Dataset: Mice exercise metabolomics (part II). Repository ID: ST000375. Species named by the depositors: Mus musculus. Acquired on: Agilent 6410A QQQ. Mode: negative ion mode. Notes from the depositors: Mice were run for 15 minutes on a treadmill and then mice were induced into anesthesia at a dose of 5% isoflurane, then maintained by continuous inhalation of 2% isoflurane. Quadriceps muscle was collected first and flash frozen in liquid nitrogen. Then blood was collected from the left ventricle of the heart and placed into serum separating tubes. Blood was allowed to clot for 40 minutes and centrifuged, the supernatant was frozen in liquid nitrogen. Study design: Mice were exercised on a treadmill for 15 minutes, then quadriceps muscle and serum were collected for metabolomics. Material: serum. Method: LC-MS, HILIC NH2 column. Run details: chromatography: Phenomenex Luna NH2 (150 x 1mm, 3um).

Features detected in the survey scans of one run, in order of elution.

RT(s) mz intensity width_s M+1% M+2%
1029 268.906 1.4e3 43 - -
1029 313.912 7.4e2 6 - -
1030 141.020 8.9e2 35 - -
1031 162.841 2.1e3 24 - -
1031 261.061 1.5e3 61 - -
1031 211.935 1.2e3 46 - -
1031 193.059 1.0e3 6 - -
1031 211.064 7.3e2 14 - -
1032 173.959 1.7e3 23 - -
1032 177.042 9.4e2 12 - -
1032 209.068 8.7e2 19 - -
1032 447.275 7.3e2 45 - -
1033 503.276 1.6e3 20 - -
1033 338.898 9.9e2 31 - -
1033 155.951 8.5e2 35 - -
1033 505.273 7.7e2 16 - -
1033 132.871 7.6e2 52 - -
1034 330.923 2.0e3 51 - -
1034 442.870 7.7e2 72 - -
1035 366.892 2.0e3 25 - -
1035 157.128 2.0e3 49 - -
1035 270.938 1.1e3 13 - -
1036 327.025 7.2e2 8 - -
1036 276.934 7.2e2 17 - -
1037 259.820 8.9e2 13 - -
1037 129.096 7.6e2 10 - -
1037 434.291 7.4e2 20 - -
1038 290.911 1.1e3 21 - -
1038 274.056 8.6e2 54 - -
1040 461.269 1.4e3 11 - -
1040 159.848 8.5e2 31 - -
1041 174.959 1.5e3 10 - -
1041 115.081 9.5e2 20 - -
1041 505.279 9.3e2 10 - -
1041 352.860 7.9e2 50 - -
1041 440.876 7.2e2 40 - -
1042 366.889 1.9e3 22 - -
1042 214.916 1.8e3 23 - -
1042 196.905 1.8e3 17 - -
1042 311.911 1.2e3 34 - -
1042 161.843 7.6e2 21 - -
1043 263.060 7.2e2 27 - -
1044 250.985 1.2e3 35 - -
1044 461.275 1.1e3 18 - -
1044 705.994 8.7e2 71 - -
1044 335.801 7.3e2 38 - -
1045 257.926 1.3e3 55 - -
1045 212.932 8.5e2 9 - -
1046 330.925 1.7e3 13 - -
1046 365.894 1.1e3 32 - -
1046 290.908 9.5e2 6 - -
1046 529.294 7.5e2 21 - -
1047 162.845 1.8e3 6 - -
1047 155.950 8.6e2 51 - -
1047 463.268 8.5e2 12 - -
1048 444.242 8.0e2 5 - -
1049 209.068 1.0e3 24 - -
1049 198.960 9.9e2 53 - -
1049 256.242 9.4e2 19 - -
1049 193.056 8.8e2 26 - -
1050 196.908 1.5e3 26 - -
1050 290.912 1.2e3 7 - -
1051 214.918 1.9e3 39 - -
1051 270.941 9.7e2 22 - -
1051 141.022 8.8e2 14 - -
1051 133.009 8.4e2 15 - -
1051 293.897 8.3e2 19 - -
1051 253.023 7.6e2 6 - -
1051 161.848 7.4e2 14 - -
1052 173.962 1.6e3 21 - -
1054 513.296 7.4e2 35 - -
1055 196.906 1.9e3 10 - -
1055 136.895 1.8e3 15 - -
1055 195.909 1.7e3 12 - -
1055 176.899 1.4e3 11 - -
1056 257.825 2.3e3 11 - -
1056 449.299 8.1e2 9 - -
1057 350.864 1.2e3 11 - -
1057 116.966 7.5e2 9 - -
1058 440.032 1.7e3 5 - -
1058 115.080 1.1e3 42 - -
1059 420.010 1.9e3 9 - -
1059 725.112 7.6e2 6 - -
1060 505.279 9.9e2 28 - -
1060 170.839 8.7e2 22 - -
1060 177.041 7.7e2 17 - -
1060 121.032 7.2e2 15 - -
1061 256.240 9.9e2 28 - -
1062 157.129 1.8e3 8 - -
1062 327.016 8.2e2 9 - -
1064 515.291 7.9e2 13 - -
1065 515.282 7.8e2 27 - -
1065 395.873 7.7e2 7 - -
1066 297.826 2.1e3 66 - -
1066 208.074 8.2e2 8 - -
1067 325.020 1.7e3 32 - -
1067 299.823 1.6e3 140 - -
1067 335.908 1.2e3 48 - -
1067 164.838 7.6e2 20 - -
1068 366.891 2.0e3 60 26 -
1068 285.103 1.3e3 47 - -
1068 259.819 1.1e3 37 - -
1068 268.906 1.1e3 13 - -
1068 274.060 9.8e2 10 - -
1069 314.910 1.3e3 69 - -
1069 212.936 8.9e2 9 - -
1069 338.900 7.7e2 35 - -
1069 156.950 7.4e2 26 - -
1070 219.849 1.6e3 95 - -
1070 170.835 8.0e2 18 - -
1070 637.352 7.2e2 82 - -
1071 196.908 1.6e3 29 - -
1071 311.912 1.3e3 52 - -
1072 339.039 1.0e3 18 - -
1072 250.985 9.7e2 45 - -
1072 313.916 7.5e2 12 - -
1072 156.945 7.2e2 9 - -
1073 261.060 1.5e3 21 - -
1074 173.963 1.6e3 21 - -
1074 337.904 1.0e3 85 - -
1074 365.892 9.9e2 13 - -
1074 294.895 7.7e2 25 - -
1075 157.127 2.0e3 180 - -
1075 503.280 1.8e3 78 38 -
1075 268.903 1.4e3 7 - -
1075 290.909 1.4e3 28 - -
1075 488.285 1.2e3 44 - -
1075 332.920 1.0e3 57 - -
1075 449.293 8.9e2 103 - -
1075 136.894 8.2e2 8 - -
1076 339.035 1.2e3 4 - -
1076 417.074 8.0e2 28 - -
1077 335.906 1.1e3 27 - -
1077 470.258 7.5e2 27 - -
1078 211.937 9.1e2 6 - -
1079 162.842 2.2e3 75 - -
1079 327.021 8.5e2 46 - -
1080 257.825 2.1e3 16 - -
1081 214.919 2.1e3 14 - -
1081 174.960 1.7e3 27 - -
1081 221.845 1.4e3 70 - -
1081 370.873 1.1e3 96 - -
1081 171.146 7.9e2 4 - -
1082 162.846 2.1e3 15 - -
1082 283.272 2.1e3 14 - -
1083 132.872 7.5e2 26 - -
1084 297.830 2.0e3 15 - -
1084 257.933 1.3e3 7 - -
1084 311.916 1.2e3 10 - -
1084 488.289 1.0e3 27 - -
1084 449.297 8.1e2 18 - -
1084 161.849 7.3e2 15 - -
1084 174.067 7.2e2 11 - -
1085 143.111 1.3e3 38 - -
1085 274.882 1.1e3 10 - -
1085 338.903 9.0e2 12 - -
1085 193.059 8.3e2 25 - -
1086 289.913 1.5e3 52 - -
1087 268.908 1.3e3 10 - -
1087 501.268 1.2e3 71 - -
1087 177.040 7.6e2 8 - -
1088 261.065 1.2e3 14 - -
1089 314.912 1.5e3 15 - -
1089 290.914 1.1e3 9 - -
1089 515.291 8.8e2 7 - -
1090 173.964 1.8e3 7 - -
1090 208.075 1.2e3 71 - -
1090 444.245 9.8e2 79 - -
1090 259.928 9.8e2 9 - -
1090 365.897 8.9e2 11 - -
1090 274.057 7.7e2 11 - -
1091 257.929 1.4e3 44 - -
1091 332.920 1.1e3 30 - -
1091 274.887 9.2e2 35 - -
1091 133.018 8.3e2 8 - -
1091 260.924 7.3e2 29 - -
1092 211.937 1.1e3 9 - -
1093 174.958 1.6e3 6 - -
1093 461.274 1.4e3 127 - -
1093 784.152 9.9e2 11 65 -
1093 259.923 9.8e2 14 - -
1093 331.924 7.3e2 64 - -
1094 214.921 1.7e3 7 - -
1094 219.853 1.6e3 7 - -
1094 335.906 1.2e3 11 - -
1094 313.911 1.2e3 66 - -
1094 339.038 1.1e3 27 - -
1095 285.104 1.3e3 25 - -
1095 161.846 8.2e2 6 - -
1096 396.871 1.5e3 25 37 -
1096 501.276 9.5e2 9 - -
1096 293.892 7.9e2 17 - -
1097 433.299 1.8e3 228 - -
1097 214.917 1.7e3 11 - -
1097 199.807 1.1e3 11 - -
1097 290.911 1.1e3 14 - -
1097 233.065 9.6e2 24 - -
1097 270.900 7.2e2 5 - -
1098 212.932 1.1e3 17 - -
1098 515.283 7.8e2 10 - -
